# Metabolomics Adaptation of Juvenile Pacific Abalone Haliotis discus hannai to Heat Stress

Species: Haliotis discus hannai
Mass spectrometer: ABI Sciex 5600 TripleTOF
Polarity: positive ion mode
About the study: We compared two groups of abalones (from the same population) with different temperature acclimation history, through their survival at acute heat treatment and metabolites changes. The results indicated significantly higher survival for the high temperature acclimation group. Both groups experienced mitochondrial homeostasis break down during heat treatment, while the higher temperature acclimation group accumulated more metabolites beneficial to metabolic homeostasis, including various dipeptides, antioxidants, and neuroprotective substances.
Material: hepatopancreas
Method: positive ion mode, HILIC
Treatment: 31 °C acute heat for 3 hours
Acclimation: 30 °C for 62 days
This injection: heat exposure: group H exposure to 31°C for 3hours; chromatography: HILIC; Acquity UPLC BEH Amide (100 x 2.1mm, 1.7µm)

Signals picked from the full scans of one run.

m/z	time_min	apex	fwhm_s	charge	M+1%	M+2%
333.174	4.50	8.0e3	4	1	15	-
162.075	4.50	6.6e3	4	-	-	-
199.053	4.50	2.8e3	2	-	-	-
175.107	4.50	2.4e3	2	-	-	-
482.400	4.50	1.9e3	13	-	-	-
475.322	4.51	1.7e4	17	1	36	9
498.398	4.51	8.4e3	8	-	-	-
82.052	4.51	3.9e3	5	-	-	-
233.160	4.51	3.3e3	4	-	-	-
538.161	4.51	2.8e3	21	-	-	-
438.377	4.51	2.3e3	6	-	-	-
80.049	4.51	2.2e3	3	-	-	-
98.070	4.52	4.0e3	4	-	-	-
441.340	4.52	2.9e3	6	-	-	-
345.237	4.52	2.0e3	6	-	-	-
281.049	4.53	8.5e3	15	-	-	-
223.074	4.53	2.9e3	4	-	-	-
158.116	4.53	1.7e3	8	-	-	-
234.132	4.53	1.7e3	5	-	-	-
145.095	4.54	8.7e3	6	-	-	-
167.078	4.54	4.6e3	6	-	-	-
131.100	4.54	3.2e3	6	-	-	-
273.180	4.54	3.0e3	4	-	-	-
105.069	4.54	2.9e3	17	-	-	-
267.660	4.54	2.2e3	3	-	-	-
371.263	4.55	1.7e4	7	1	28	-
198.147	4.55	1.7e4	6	1	18	-
112.086	4.55	1.1e4	7	-	-	-
393.245	4.55	1.0e4	6	-	-	-
258.180	4.55	9.9e3	5	-	-	-
329.242	4.55	9.0e3	7	1	20	-
231.168	4.55	6.4e3	7	-	-	-
243.170	4.55	3.9e3	7	-	-	-
500.352	4.55	3.1e3	7	-	-	-
271.212	4.55	3.0e3	4	-	-	-
170.153	4.55	3.0e3	7	-	-	-
314.116	4.55	2.2e3	6	-	-	-
469.339	4.55	2.0e3	7	-	-	-
272.195	4.56	5.5e3	6	-	-	-
229.064	4.56	4.4e3	6	-	-	-
721.347	4.56	3.4e3	3	1	38	-
375.656	4.56	3.3e3	5	2	50	-
253.074	4.56	3.1e3	3	-	-	-
262.186	4.56	2.7e3	3	-	-	-
315.226	4.56	2.5e3	7	-	-	-
314.242	4.56	2.5e3	4	-	-	-
214.143	4.56	2.0e3	7	-	-	-
244.078	4.58	1.2e4	3	-	-	-
128.070	4.58	1.1e4	4	-	-	-
204.085	4.58	9.3e3	4	-	-	-
186.075	4.58	8.2e3	3	-	-	-
100.074	4.58	7.6e3	7	-	-	-
287.156	4.58	7.2e3	2	-	-	-
111.043	4.58	6.5e3	5	-	-	-
280.161	4.58	3.6e3	8	-	-	-
237.157	4.58	3.3e3	6	-	-	-
398.223	4.58	3.1e3	3	-	-	-
254.068	4.58	3.0e3	5	-	-	-
249.157	4.58	2.8e3	6	-	-	-
317.217	4.58	2.5e3	6	-	-	-
209.163	4.58	2.4e3	6	-	-	-
328.258	4.58	2.3e3	8	-	-	-
285.252	4.58	2.3e3	7	-	-	-
409.235	4.58	2.3e3	6	-	-	-
303.201	4.58	2.1e3	7	-	-	-
70.065	4.59	2.1e4	7	-	-	-
277.186	4.59	1.1e4	3	-	-	-
265.174	4.59	1.1e4	3	-	-	-
388.252	4.59	5.4e3	4	1	21	-
304.222	4.59	4.9e3	5	-	-	-
74.059	4.59	3.7e3	9	-	-	-
222.096	4.59	3.0e3	5	-	-	-
237.630	4.59	3.0e3	4	-	-	-
274.186	4.59	2.0e3	3	-	-	-
491.296	4.59	1.9e3	4	-	-	-
361.281	4.59	1.7e3	5	-	-	-
343.221	4.59	1.7e3	7	-	-	-
174.111	4.60	1.3e4	4	-	-	-
243.631	4.60	8.0e3	3	-	-	-
141.065	4.60	2.5e3	3	-	-	-
299.078	4.60	1.8e3	7	-	-	-
200.047	4.61	9.8e3	10	-	-	-
413.996	4.61	9.6e3	8	-	-	-
269.159	4.61	9.4e3	3	-	-	-
288.982	4.61	9.2e3	4	-	-	-
227.059	4.61	8.9e3	3	-	-	-
163.967	4.61	7.4e3	4	-	-	-
221.090	4.61	4.5e3	4	-	-	-
648.058	4.61	3.2e3	8	-	-	-
189.017	4.61	2.2e3	3	-	-	-
415.992	4.61	2.0e3	3	-	-	-
168.065	4.62	1.4e4	3	-	-	-
171.075	4.62	7.1e3	3	-	-	-
206.137	4.62	4.4e3	3	-	-	-
270.009	4.62	3.6e3	5	-	-	-
398.033	4.64	1.6e4	6	1	15	20
523.045	4.64	1.4e4	8	-	-	-
518.268	4.64	9.2e3	4	-	-	-
775.070	4.64	8.8e3	6	1	21	21
387.035	4.64	5.6e3	6	2	25	-
525.038	4.64	4.0e3	7	-	-	-
388.033	4.64	3.3e3	6	-	-	-
1025.107	4.64	2.1e3	6	-	-	-
707.559	4.64	1.7e3	3	-	-	-
148.003	4.65	1.5e4	3	-	-	-
273.017	4.65	9.4e3	6	-	-	-
393.077	4.65	7.9e3	5	-	-	-
762.087	4.65	5.8e3	5	1	62	-
509.578	4.65	5.6e3	4	-	-	-
637.066	4.65	5.2e3	5	-	-	-
573.083	4.65	4.9e3	4	-	-	-
574.562	4.65	4.2e3	7	-	-	-
1146.645	4.65	3.7e3	5	-	-	-
1174.819	4.65	3.5e3	3	-	-	-
1007.801	4.65	2.6e3	3	-	-	-
145.043	4.65	2.2e3	3	-	-	-
539.017	4.65	2.1e3	7	-	-	-
771.593	4.65	2.0e3	3	-	-	-
282.049	4.65	1.9e3	5	-	-	-
708.559	4.65	1.9e3	5	-	-	-
255.027	4.65	1.8e3	4	-	-	-
751.592	4.66	1.8e4	3	1	47	25
1018.651	4.66	1.2e4	4	1	95	-
346.089	4.66	1.1e4	3	-	-	-
1185.838	4.66	9.8e3	3	1	37	-
395.023	4.66	9.3e3	7	-	-	-
705.611	4.66	7.8e3	4	-	-	-
505.052	4.66	7.4e3	4	1	49	-
1186.167	4.66	6.7e3	3	-	-	-
894.630	4.66	6.6e3	4	-	-	-
1189.642	4.66	5.4e3	4	-	-	-
1143.836	4.66	5.0e3	4	1	91	-
971.465	4.66	4.6e3	3	-	-	-
700.577	4.66	4.5e3	5	2	49	-
1186.501	4.66	4.0e3	3	-	-	-
1190.148	4.66	3.5e3	4	-	-	-
1012.468	4.66	3.2e3	3	-	-	-
958.632	4.66	3.1e3	4	-	-	-
1065.122	4.66	3.0e3	3	-	-	-
897.125	4.66	2.7e3	3	-	-	-
1060.158	4.66	2.7e3	3	-	-	-
250.271	4.66	2.6e3	4	-	-	-
308.104	4.66	2.4e3	7	-	-	-
976.476	4.66	2.3e3	3	3	125	-
1019.820	4.66	2.2e3	3	-	-	-
1048.466	4.66	2.2e3	3	-	-	-
965.794	4.66	1.9e3	3	-	-	-
637.567	4.66	1.8e3	5	-	-	-
626.580	4.67	2.1e4	4	1	52	-
830.627	4.67	2.0e4	4	2	53	-
1010.135	4.67	2.0e4	4	2	140	-
1081.158	4.67	2.0e4	4	2	160	-
1072.140	4.67	1.9e4	3	1	105	55
630.071	4.67	1.8e4	4	1	13	-
879.106	4.67	1.6e4	4	1	74	15
635.091	4.67	1.6e4	4	1	60	-
886.616	4.67	1.5e4	4	1	22	-
754.090	4.67	1.5e4	4	1	58	-
1143.663	4.67	1.5e4	3	1	95	62
1197.154	4.67	1.5e4	3	1	87	41
876.608	4.67	1.4e4	4	1	86	26
563.571	4.67	1.4e4	4	-	-	-
938.615	4.67	1.3e4	4	2	64	-
398.029	4.67	1.3e4	6	1	18	-
761.105	4.67	1.3e4	4	2	90	-
643.103	4.67	1.3e4	4	1	41	23
110.006	4.67	1.2e4	5	-	-	-
815.099	4.67	1.1e4	3	2	80	-
1072.643	4.67	1.1e4	3	2	181	-
505.059	4.67	1.1e4	4	1	34	-
1102.157	4.67	9.9e3	3	1	48	-
893.638	4.67	9.7e3	4	-	-	-
1134.649	4.67	9.5e3	4	2	101	-
123.043	4.67	9.5e3	4	-	-	-
1197.652	4.67	9.1e3	4	2	139	-
1060.488	4.67	8.9e3	3	-	-	-
832.126	4.67	7.9e3	4	2	117	-
887.119	4.67	7.6e3	4	-	-	-
572.085	4.67	7.4e3	4	-	-	-
1054.811	4.67	7.4e3	3	1	37	-
958.138	4.67	7.4e3	3	-	-	-
1012.129	4.67	7.3e3	4	2	77	-
125.640	4.67	7.2e3	5	-	-	-
774.074	4.67	6.1e3	6	-	-	-
972.132	4.67	5.9e3	3	-	-	-
1060.821	4.67	5.8e3	3	3	109	-
1102.490	4.67	5.3e3	3	-	-	-
1055.142	4.67	5.3e3	3	1	55	-
1013.469	4.67	4.9e3	4	1	76	-
1137.490	4.67	4.8e3	3	-	-	-
1138.818	4.67	4.7e3	3	3	142	-
1063.626	4.67	4.7e3	3	2	78	-
1184.834	4.67	4.6e3	2	-	-	-
1055.474	4.67	4.4e3	4	-	-	-
700.084	4.67	4.3e3	5	-	-	-
1144.495	4.67	4.3e3	4	3	106	-
1095.815	4.67	3.9e3	3	-	-	-
1188.643	4.67	3.6e3	3	-	-	-
564.076	4.67	3.1e3	3	-	-	-
825.110	4.67	3.1e3	3	-	-	-
